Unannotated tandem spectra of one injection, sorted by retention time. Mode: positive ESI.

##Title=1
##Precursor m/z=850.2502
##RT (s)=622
223.0651,18 | 281.0524,15 | 285.0122,20 | 299.0644,31
341.0205,15 | 355.0718,100 | 356.0715,39 | 357.0691,19
359.0281,28 | 371.1013,34 | 372.1020,11 | 429.0890,24
430.0920,9 | 445.1186,14

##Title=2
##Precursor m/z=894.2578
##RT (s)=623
223.0664,10 | 239.0958,15 | 281.0510,14 | 285.0123,12
299.0641,27 | 341.0188,13 | 355.0714,100 | 356.0723,32
357.0680,17 | 359.0310,27 | 371.1020,21 | 372.1053,9
429.0883,21 | 445.1247,11

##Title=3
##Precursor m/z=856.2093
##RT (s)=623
223.0645,9 | 285.0111,9 | 299.0702,8 | 343.0202,8
355.0698,36 | 356.0745,37 | 357.0698,36 | 358.0704,18
359.0307,12 | 360.0305,9 | 361.0273,10 | 373.1026,8
431.0880,12 | 856.2056,100

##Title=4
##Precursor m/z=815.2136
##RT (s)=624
149.0448,26 | 221.0842,24 | 225.0431,24 | 239.0965,44
281.0520,28 | 285.0109,20 | 299.0629,57 | 300.0641,19
355.0712,100 | 356.0722,26 | 357.0674,29 | 359.0295,28
415.0402,14 | 416.0411,13

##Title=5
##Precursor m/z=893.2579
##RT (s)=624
223.0662,12 | 239.0948,12 | 281.0521,13 | 285.0103,15
299.0629,24 | 341.0176,15 | 355.0710,100 | 356.0724,42
357.0698,22 | 359.0308,25 | 371.1004,24 | 429.0880,28
430.0875,13 | 445.1209,14

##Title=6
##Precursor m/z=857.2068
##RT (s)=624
190.9066,11 | 223.0666,7 | 301.0633,9 | 355.0675,13
356.0689,13 | 357.0693,15 | 358.0691,11 | 359.0219,5
361.0286,6 | 374.0994,6 | 375.0987,5 | 432.0883,6
855.2060,100 | 857.2045,80

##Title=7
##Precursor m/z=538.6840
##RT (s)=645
223.0653,16 | 281.2973,15 | 282.2808,100 | 283.2846,23
285.0109,14 | 299.3075,38 | 318.7950,17 | 336.8022,11
355.0703,16 | 363.7940,26 | 381.8014,13 | 408.7836,15
426.7964,15 | 453.7936,12

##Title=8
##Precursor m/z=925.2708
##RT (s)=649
223.0638,12 | 285.0109,11 | 299.0635,30 | 341.0192,11
355.0713,100 | 356.0699,25 | 357.0709,19 | 359.0324,24
371.1045,47 | 429.0890,40 | 430.0922,14 | 431.0908,12
445.1189,18 | 921.9992,14

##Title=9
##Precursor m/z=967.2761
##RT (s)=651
239.0970,16 | 285.0127,16 | 299.0630,26 | 341.0205,16
355.0709,100 | 356.0724,35 | 357.0676,24 | 359.0290,41
360.0337,14 | 371.1015,42 | 429.0869,46 | 430.0893,17
431.0886,12 | 445.1209,18

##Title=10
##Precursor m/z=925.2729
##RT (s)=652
223.0660,24 | 281.0533,18 | 285.0089,17 | 299.0642,32
341.0189,17 | 355.0714,100 | 356.0732,35 | 357.0683,19
359.0289,33 | 371.1019,41 | 429.0892,36 | 431.0893,18
445.1189,19 | 922.0058,16

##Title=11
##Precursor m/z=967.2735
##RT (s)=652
223.0642,17 | 239.0979,19 | 281.0533,17 | 299.0635,20
341.0195,25 | 355.0730,100 | 356.0708,31 | 357.0677,18
359.0294,42 | 371.1018,38 | 372.0994,13 | 429.0904,60
430.0915,19 | 431.0904,13

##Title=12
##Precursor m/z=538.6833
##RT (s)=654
223.0659,7 | 281.2981,29 | 282.2818,100 | 283.2862,18
285.0129,12 | 299.3074,26 | 318.7915,20 | 336.8031,10
355.0787,11 | 363.7903,16 | 408.7838,10 | 426.8011,12
453.7871,9 | 471.7926,7

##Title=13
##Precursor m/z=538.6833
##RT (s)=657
223.0655,8 | 281.2961,16 | 282.2806,100 | 283.2842,15
299.3067,23 | 300.3116,8 | 318.7958,16 | 319.7985,11
336.8015,11 | 355.0695,8 | 363.7914,18 | 381.8037,11
408.7939,9 | 426.7986,7

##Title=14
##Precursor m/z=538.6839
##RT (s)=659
281.2964,18 | 282.2820,100 | 283.2840,18 | 285.0167,9
299.3094,14 | 318.7954,15 | 336.8057,10 | 354.8197,7
355.0710,19 | 363.7921,20 | 381.7998,6 | 408.7828,9
426.7856,8 | 453.7890,11

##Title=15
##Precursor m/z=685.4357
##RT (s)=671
190.9027,1 | 685.4362,100

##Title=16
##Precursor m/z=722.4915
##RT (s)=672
439.2048,17 | 495.2681,76 | 496.2724,26 | 551.3311,100
552.3320,36 | 553.3299,7 | 607.3917,80 | 608.3942,35
609.3964,6 | 663.4569,53 | 664.4553,31 | 665.4633,8
685.4381,81 | 686.4389,31

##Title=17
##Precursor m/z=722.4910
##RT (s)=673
439.2032,22 | 440.2132,6 | 495.2681,90 | 496.2721,29
551.3309,88 | 552.3348,28 | 553.3355,6 | 607.3920,65
608.3929,35 | 609.4034,7 | 663.4543,42 | 664.4578,27
685.4369,100 | 686.4412,33

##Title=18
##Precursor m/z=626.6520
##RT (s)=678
188.9076,5 | 190.9035,7 | 223.0649,10 | 245.9374,5
285.0087,5 | 331.9482,5 | 355.0639,6 | 455.9875,5
478.9931,8 | 541.0134,17 | 559.0129,5 | 623.0331,100
624.0351,77 | 625.0260,12

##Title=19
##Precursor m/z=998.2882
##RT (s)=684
223.0641,26 | 225.0430,16 | 281.0518,19 | 299.0650,45
341.0171,22 | 355.0689,100 | 356.0703,30 | 357.0676,29
359.0302,28 | 371.1028,60 | 372.1052,18 | 373.1000,17
429.0868,30 | 445.1170,18

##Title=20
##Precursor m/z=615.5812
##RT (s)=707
559.5347,1 | 615.5792,100

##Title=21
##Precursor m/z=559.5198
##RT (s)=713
158.9633,9 | 559.5181,100

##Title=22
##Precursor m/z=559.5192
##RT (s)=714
158.9644,4 | 559.5182,100

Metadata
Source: Acinonyx jubatus
MS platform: maXis
Sample: material: feces; health: healthy
Study: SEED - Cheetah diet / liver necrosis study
